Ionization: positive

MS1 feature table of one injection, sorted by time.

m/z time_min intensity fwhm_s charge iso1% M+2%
479.290 11.20 3.1e1 9 - - -
407.257 11.20 2.4e1 12 - - -
297.074 11.22 2.4e1 4 - - -
398.380 11.23 4.4e1 6 - - -
391.283 11.25 2.7e1 15 - - -
521.339 11.26 9.0e1 19 - - -
125.966 11.26 3.5e1 24 - - -
297.083 11.26 2.8e1 5 - - -
140.949 11.27 4.4e1 5 - - -
141.985 11.27 4.3e1 4 - - -
245.876 11.27 3.5e1 7 - - -
223.986 11.29 2.4e1 6 - - -
245.879 11.30 5.8e1 6 - - -
114.955 11.30 2.7e1 6 - - -
174.957 11.31 2.7e1 14 - - -
456.672 11.32 3.1e1 6 - - -
284.909 11.35 3.1e1 4 - - -
479.296 11.37 3.3e1 11 - - -
407.247 11.37 2.6e1 6 - - -
223.990 11.37 2.6e1 3 - - -
398.386 11.37 4.8e1 4 - - -
135.926 11.37 2.6e1 23 - - -
243.882 11.39 1.0e2 12 - - -
140.994 11.39 9.2e1 19 - - -
187.924 11.39 2.6e1 5 - - -
108.907 11.40 2.9e1 38 - - -
313.898 11.40 2.9e1 4 - - -
106.906 11.41 2.5e1 7 - - -
339.286 11.41 2.5e1 20 - - -
113.965 11.42 3.2e1 26 - - -
116.963 11.42 2.6e1 6 - - -
178.992 11.43 3.4e1 6 - - -
313.905 11.44 3.0e1 9 - - -
124.961 11.45 2.7e1 18 - - -
140.951 11.46 5.4e1 15 - - -
245.880 11.46 4.9e1 13 1 27 -
141.983 11.46 3.8e1 11 - - -
178.989 11.47 2.7e1 7 - - -
114.075 11.47 2.4e1 8 - - -
137.965 11.48 3.8e1 11 - - -
141.956 11.48 3.0e1 2 - - -
102.130 11.49 2.6e1 9 - - -
186.981 11.51 6.2e1 3 - - -
113.960 11.53 2.4e1 2 - - -
106.907 11.53 2.3e1 4 - - -
100.961 11.54 3.1e1 5 - - -
174.956 11.54 2.5e1 9 - - -
135.928 11.54 2.4e1 9 - - -
243.881 11.55 1.0e2 10 - - -
297.080 11.56 2.6e1 3 - - -
284.908 11.57 2.7e1 11 - - -
133.975 11.58 5.0e1 43 - - -
100.959 11.58 3.5e1 4 - - -
154.966 11.58 5.6e1 58 - - -
478.289 11.58 5.3e1 9 - - -
125.967 11.58 3.0e1 6 - - -
236.990 11.58 2.4e1 10 - - -
156.991 11.60 2.5e1 12 - - -
185.922 11.60 2.4e1 8 - - -
245.876 11.63 4.4e1 8 - - -
141.954 11.63 2.7e1 10 - - -
174.960 11.63 2.5e1 5 - - -
139.987 11.65 8.3e1 307 - - -
186.977 11.65 5.9e1 5 - - -
177.053 11.67 6.9e1 145 - - -
599.409 11.67 2.5e1 3 - - -
102.126 11.67 2.4e1 16 - - -
137.967 11.69 4.1e1 4 - - -
102.130 11.69 2.9e1 7 - - -
113.964 11.69 2.6e1 16 - - -
176.954 11.69 2.6e1 12 - - -
245.879 11.71 5.1e1 9 - - -
141.983 11.71 3.6e1 14 - - -
391.278 11.73 2.3e1 4 - - -
140.952 11.75 4.6e1 10 - - -
108.905 11.75 2.6e1 10 - - -
125.967 11.76 3.1e1 15 - - -
186.980 11.78 7.8e1 43 - - -
112.516 11.78 3.5e1 13 - - -
401.282 11.78 2.6e1 16 - - -
391.283 11.80 2.4e1 7 - - -
223.987 11.80 2.8e1 10 - - -
455.297 11.81 2.7e1 4 - - -
113.015 11.82 3.0e1 18 - - -
140.992 11.85 1.0e2 7 - - -
454.290 11.86 1.0e2 30 1 32 -
100.958 11.86 4.0e1 14 - - -
284.910 11.86 3.3e1 13 - - -
135.970 11.86 2.6e1 8 - - -
144.975 11.87 2.8e1 7 - - -
108.515 11.88 3.0e1 36 - - -
484.378 11.88 2.6e1 5 - - -
114.960 11.89 3.2e1 4 - - -
133.974 11.91 4.3e1 4 - - -
125.968 11.91 2.3e1 5 - - -
102.506 11.92 3.2e1 45 - - -
116.958 11.92 2.7e1 5 - - -
149.930 11.93 8.7e1 8 - - -
497.340 11.93 7.3e1 18 - - -
100.958 11.93 3.4e1 3 - - -
108.907 11.97 2.3e1 15 - - -
178.990 11.97 2.3e1 7 - - -
284.904 11.98 3.2e1 6 - - -
156.987 11.98 2.4e1 7 - - -
113.964 12.00 2.9e1 11 - - -
133.931 12.01 4.0e1 46 - - -
137.964 12.01 4.0e1 55 - - -
112.517 12.02 3.7e1 11 - - -
113.015 12.02 3.3e1 12 - - -
125.965 12.02 2.4e1 16 - - -
142.989 12.03 4.3e1 46 - - -
673.282 12.03 2.4e1 6 - - -
140.995 12.04 8.0e1 10 - - -
277.175 12.04 3.8e1 10 - - -
244.885 12.04 2.6e1 3 - - -
445.311 12.04 2.4e1 7 - - -
144.982 12.04 2.4e1 6 - - -
528.409 12.05 2.5e1 17 - - -
174.956 12.07 2.6e1 13 - - -
401.290 12.08 2.9e1 4 - - -
141.953 12.08 2.7e1 3 - - -
106.908 12.09 2.9e1 9 - - -
176.956 12.10 2.8e1 10 - - -
484.382 12.11 3.7e1 6 - - -
223.986 12.11 3.2e1 15 - - -
125.962 12.11 2.5e1 8 - - -
156.993 12.11 2.3e1 5 - - -
133.975 12.12 5.2e1 18 - - -
528.402 12.12 3.0e1 3 - - -
245.880 12.13 5.7e1 9 - - -
391.280 12.13 2.8e1 23 - - -
284.906 12.13 3.3e1 4 - - -
522.357 12.14 2.4e1 8 - - -
102.506 12.16 3.1e1 41 - - -
135.971 12.16 2.3e1 9 - - -
187.925 12.18 2.6e1 10 - - -
497.338 12.19 5.8e1 5 - - -
140.954 12.19 5.2e1 6 - - -
102.128 12.19 2.8e1 33 - - -
484.381 12.19 2.3e1 2 - - -
108.908 12.21 2.7e1 15 - - -
401.288 12.21 2.5e1 5 - - -
156.988 12.21 2.5e1 15 - - -
241.885 12.22 2.4e1 17 - - -
176.955 12.23 2.3e1 4 - - -
284.909 12.24 4.0e1 15 - - -
116.962 12.24 2.9e1 3 - - -
455.287 12.24 2.8e1 4 - - -
113.965 12.24 2.8e1 18 - - -
140.994 12.24 8.3e1 16 - - -
113.017 12.24 3.0e1 2 - - -
119.958 12.24 2.4e1 4 - - -
522.349 12.26 5.5e1 12 - - -
140.951 12.27 4.2e1 13 - - -
244.889 12.27 2.7e1 4 - - -
141.984 12.29 4.3e1 12 - - -
113.014 12.29 3.8e1 6 - - -
174.959 12.29 2.4e1 7 - - -
277.181 12.31 4.2e1 4 - - -
114.957 12.31 3.2e1 20 - - -
186.977 12.33 5.4e1 4 - - -
100.957 12.33 3.8e1 18 - - -
503.162 12.34 7.9e1 4 - - -
278.047 12.34 3.4e1 9 - - -
284.912 12.34 3.3e1 3 - - -
219.989 12.36 4.3e1 9 - - -
113.012 12.36 3.1e1 3 - - -
505.158 12.37 4.8e1 6 - - -
150.028 12.37 2.3e1 6 - - -
244.952 12.37 2.3e1 5 - - -
522.357 12.38 4.2e1 6 - - -
133.975 12.38 3.9e1 13 - - -
144.982 12.38 3.5e1 5 - - -
103.962 12.38 2.4e1 5 - - -
281.049 12.38 2.3e1 16 - - -
205.082 12.39 4.1e1 6 - - -
381.083 12.39 3.6e1 6 - - -
301.141 12.41 2.7e1 3 - - -
187.920 12.41 2.5e1 5 - - -
244.947 12.41 2.4e1 10 - - -
261.217 12.41 4.6e1 18 - - -
142.990 12.41 3.7e1 21 - - -
276.049 12.42 7.3e1 9 - - -
639.270 12.43 2.6e1 6 - - -
732.564 12.44 2.8e1 6 - - -
603.094 12.44 2.7e1 13 - - -
116.965 12.44 2.4e1 5 - - -
285.168 12.45 3.6e1 18 - - -
469.228 12.45 2.6e1 17 - - -
381.084 12.46 4.3e1 6 - - -
183.961 12.46 2.6e1 7 - - -
839.483 12.46 2.4e1 7 - - -
242.955 12.46 6.2e1 17 - - -
245.879 12.46 6.0e1 22 - - -
839.507 12.46 2.5e1 5 - - -
505.163 12.47 5.3e1 25 - - -
140.952 12.47 3.8e1 5 - - -
111.519 12.48 7.3e1 18 - - -
276.048 12.49 6.5e1 3 - - -
297.081 12.49 2.5e1 9 - - -
